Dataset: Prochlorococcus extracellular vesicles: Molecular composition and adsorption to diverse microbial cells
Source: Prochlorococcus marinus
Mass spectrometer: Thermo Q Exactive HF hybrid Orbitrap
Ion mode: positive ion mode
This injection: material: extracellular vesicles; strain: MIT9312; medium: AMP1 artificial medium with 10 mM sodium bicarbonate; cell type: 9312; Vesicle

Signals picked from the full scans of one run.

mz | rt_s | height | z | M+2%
301.126 | 157 | 4.4e5 | - | -
174.113 | 157 | 4.0e5 | - | -
188.201 | 157 | 2.5e5 | - | -
296.170 | 157 | 2.5e5 | - | -
204.123 | 157 | 2.3e5 | - | -
405.200 | 157 | 2.0e5 | - | -
489.142 | 157 | 1.5e5 | - | -
211.094 | 157 | 1.4e5 | - | -
295.154 | 157 | 1.0e5 | - | -
189.113 | 157 | 6.5e4 | - | -
287.147 | 157 | 5.5e4 | - | -
239.139 | 158 | 5.3e5 | - | -
446.260 | 158 | 3.9e5 | - | -
323.089 | 158 | 2.7e5 | - | -
272.295 | 158 | 2.4e5 | 1 | -
138.091 | 158 | 2.1e5 | - | -
183.113 | 158 | 1.7e5 | - | -
279.144 | 158 | 1.5e5 | - | -
260.186 | 158 | 1.5e5 | - | -
180.102 | 158 | 1.3e5 | - | -
186.222 | 158 | 1.3e5 | - | -
176.128 | 158 | 1.1e5 | - | -
101.060 | 158 | 1.1e5 | - | -
107.071 | 158 | 1.1e5 | - | -
175.108 | 158 | 9.5e4 | - | -
146.117 | 158 | 8.4e4 | - | -
299.147 | 158 | 8.3e4 | - | -
97.065 | 158 | 7.2e4 | - | -
240.171 | 158 | 6.4e4 | - | -
167.118 | 158 | 5.9e4 | - | -
106.065 | 158 | 5.2e4 | - | -
102.092 | 159 | 5.8e5 | - | -
260.166 | 159 | 4.2e5 | - | -
156.102 | 159 | 3.9e5 | - | -
208.154 | 159 | 3.4e5 | - | -
200.145 | 159 | 3.2e5 | - | -
210.160 | 159 | 2.7e5 | - | -
358.207 | 159 | 2.7e5 | - | -
314.181 | 159 | 2.7e5 | - | -
187.144 | 159 | 2.6e5 | - | -
